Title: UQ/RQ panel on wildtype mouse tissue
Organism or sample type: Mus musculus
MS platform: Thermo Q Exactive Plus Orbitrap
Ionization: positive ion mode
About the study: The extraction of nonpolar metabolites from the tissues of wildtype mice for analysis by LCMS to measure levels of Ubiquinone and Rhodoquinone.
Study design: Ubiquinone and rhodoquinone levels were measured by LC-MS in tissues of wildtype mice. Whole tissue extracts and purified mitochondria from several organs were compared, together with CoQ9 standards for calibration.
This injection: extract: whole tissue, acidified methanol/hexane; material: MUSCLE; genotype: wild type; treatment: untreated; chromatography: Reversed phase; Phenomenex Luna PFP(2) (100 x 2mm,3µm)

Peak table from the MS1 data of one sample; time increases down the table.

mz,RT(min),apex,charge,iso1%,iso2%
766.525,5.81,2.9e4,-,-,-
737.521,5.82,2.5e4,-,-,-
879.619,5.87,4.4e4,-,-,-
639.410,5.87,3.7e4,-,-,-
623.377,5.87,3.5e4,-,-,-
727.461,5.87,3.3e4,-,-,-
661.444,5.87,3.1e4,-,-,-
795.629,5.87,2.7e4,-,-,-
603.447,5.87,2.4e4,-,-,-
745.516,5.87,2.4e4,-,-,-
785.577,5.89,4.5e4,-,-,-
952.710,5.89,4.4e4,-,-,-
793.557,5.89,3.0e4,-,-,-
755.566,5.89,2.9e4,-,-,-
750.521,5.89,2.1e4,-,-,-
648.422,5.90,3.4e4,-,-,-
672.535,5.90,2.7e4,-,-,-
723.488,5.90,2.4e4,-,-,-
846.614,5.90,2.1e4,-,-,-
678.677,5.91,5.4e4,1,52,-
824.684,5.91,4.3e4,-,-,-
851.731,5.91,3.6e4,-,-,-
960.700,5.91,3.2e4,-,-,-
600.493,5.91,3.1e4,-,-,-
818.728,5.92,3.9e4,1,56,36
661.666,5.92,3.0e4,-,-,-
948.694,5.92,2.4e4,-,-,-
667.406,5.92,2.1e4,-,-,-
961.702,5.94,3.7e4,-,-,-
674.415,5.94,2.6e4,-,-,-
959.701,5.95,4.4e4,-,-,-
797.646,5.95,4.0e4,-,-,-
671.474,5.95,3.9e4,-,-,-
798.674,5.95,3.4e4,-,-,-
821.603,5.95,3.2e4,-,-,-
962.719,5.95,2.8e4,-,-,-
831.621,5.95,2.3e4,-,-,-
853.724,5.96,4.4e4,1,58,-
815.657,5.96,3.8e4,-,-,-
689.506,5.96,2.5e4,-,-,-
609.362,5.96,2.4e4,-,-,-
874.776,5.96,2.2e4,-,-,-
880.618,5.96,2.2e4,-,-,-
967.692,5.98,3.6e4,-,-,-
783.611,5.98,3.5e4,-,-,-
961.710,5.98,3.5e4,-,-,-
679.469,5.98,3.2e4,-,-,-
811.571,5.98,3.2e4,-,-,-
650.437,5.98,2.6e4,-,-,-
845.614,5.98,2.5e4,-,-,-
749.527,5.98,2.2e4,-,-,-
771.622,5.99,4.1e4,1,57,-
659.531,5.99,3.7e4,-,-,-
757.577,5.99,3.6e4,-,-,-
800.573,5.99,3.6e4,-,-,-
900.663,5.99,2.7e4,-,-,-
648.464,5.99,2.6e4,-,-,-
761.581,5.99,2.5e4,-,-,-
714.571,5.99,2.1e4,-,-,-
903.674,6.02,4.8e4,-,-,-
746.550,6.02,2.1e4,-,-,-
949.655,6.03,5.0e4,1,57,-
792.557,6.03,3.4e4,-,-,-
847.629,6.03,3.3e4,-,-,-
956.726,6.03,2.9e4,-,-,-
667.402,6.03,2.7e4,-,-,-
622.433,6.03,2.6e4,-,-,-
805.588,6.03,2.4e4,-,-,-
965.737,6.04,2.8e4,-,-,-
830.639,6.04,2.4e4,-,-,-
804.605,6.04,2.3e4,-,-,-
723.505,6.04,2.2e4,-,-,-
795.621,6.04,2.0e4,-,-,-
942.729,6.05,4.3e4,-,-,-
949.806,6.05,3.2e4,-,-,-
655.477,6.05,3.2e4,-,-,-
904.657,6.05,3.0e4,-,-,-
825.567,6.05,2.8e4,-,-,-
880.753,6.05,2.3e4,-,-,-
726.461,6.05,2.3e4,-,-,-
840.686,6.06,4.7e4,-,-,-
788.610,6.06,3.9e4,-,-,-
675.500,6.06,3.7e4,-,-,-
827.589,6.06,3.3e4,1,62,-
691.492,6.06,3.2e4,-,-,-
876.699,6.06,2.7e4,-,-,-
716.563,6.06,2.3e4,-,-,-
703.525,6.06,2.1e4,-,-,-
958.714,6.06,2.0e4,-,-,-
833.437,6.07,3.3e4,-,-,-
761.583,6.07,3.0e4,-,-,-
833.594,6.07,2.8e4,-,-,-
798.680,6.07,2.6e4,-,-,-
745.523,6.07,2.5e4,-,-,-
784.608,6.07,2.3e4,-,-,-
962.712,6.07,2.1e4,-,-,-
837.582,6.08,4.0e4,-,-,-
853.604,6.08,3.1e4,-,-,-
609.352,6.08,2.7e4,-,-,-
774.433,6.09,5.2e4,-,-,-
